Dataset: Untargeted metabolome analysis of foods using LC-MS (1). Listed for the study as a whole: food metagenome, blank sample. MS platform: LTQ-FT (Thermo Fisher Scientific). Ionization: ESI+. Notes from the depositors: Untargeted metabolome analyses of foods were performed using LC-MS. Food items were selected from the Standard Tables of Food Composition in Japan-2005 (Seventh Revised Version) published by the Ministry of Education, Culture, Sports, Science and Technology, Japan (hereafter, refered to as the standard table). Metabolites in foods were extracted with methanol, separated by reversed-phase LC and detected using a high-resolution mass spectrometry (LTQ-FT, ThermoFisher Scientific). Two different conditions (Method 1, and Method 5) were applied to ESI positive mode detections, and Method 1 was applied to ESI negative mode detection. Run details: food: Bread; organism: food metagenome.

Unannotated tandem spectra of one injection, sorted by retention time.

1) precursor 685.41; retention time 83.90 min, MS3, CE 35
strong (>30%): 626.483
medium (5-30%): 264.281 278.404 502.584 503.249 516.525

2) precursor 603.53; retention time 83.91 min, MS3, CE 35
strong (>30%): 247.260 249.243 263.117 265.185
medium (5-30%): 175.381 187.258 205.269 206.740 245.111 339.505 493.541 529.372

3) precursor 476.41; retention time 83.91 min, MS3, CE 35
strong (>30%): 417.389 418.265
medium (5-30%): 238.359 282.083

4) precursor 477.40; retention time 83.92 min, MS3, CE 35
strong (>30%): 418.327
medium (5-30%): 417.168

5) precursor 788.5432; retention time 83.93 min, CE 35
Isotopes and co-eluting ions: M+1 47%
strong (>30%): 603.596

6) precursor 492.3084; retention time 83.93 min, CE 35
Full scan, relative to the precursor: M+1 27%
strong (>30%): 337.321 338.393 474.245 475.271

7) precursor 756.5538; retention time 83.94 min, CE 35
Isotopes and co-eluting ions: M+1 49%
strong (>30%): 479.490 480.563 495.687 501.458 508.679 616.713 631.069 713.652
medium (5-30%): 445.532 463.190 476.550 477.399 496.561 509.621 519.439 650.890 698.579 721.793

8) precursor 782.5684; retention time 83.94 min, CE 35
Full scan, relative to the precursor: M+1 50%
strong (>30%): 375.441 429.325 508.667 520.242 543.395 598.625 653.279 679.096 696.471 746.277 765.552 774.663
medium (5-30%): 501.472 504.982 553.294 600.075 725.703 735.719

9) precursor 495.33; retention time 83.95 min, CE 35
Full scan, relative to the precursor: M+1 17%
strong (>30%): 476.364 477.506
medium (5-30%): 184.060

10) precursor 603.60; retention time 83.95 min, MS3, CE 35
strong (>30%): 245.374 263.184 265.255 319.384 321.375 341.430 529.504
medium (5-30%): 175.012 187.356 207.116 217.256 235.693 247.385 249.214 255.056 261.371 267.003 325.466

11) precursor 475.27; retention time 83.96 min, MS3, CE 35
strong (>30%): 253.211 321.411 336.892 338.260 439.095 457.536
medium (5-30%): 206.226 236.150 417.890

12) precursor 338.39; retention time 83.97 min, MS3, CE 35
strong (>30%): 119.040 192.299 246.233 264.244 266.211 320.468
medium (5-30%): 106.061 107.054 108.947 117.697 132.143 134.131 149.696 178.438 190.026 190.881 278.347 302.304
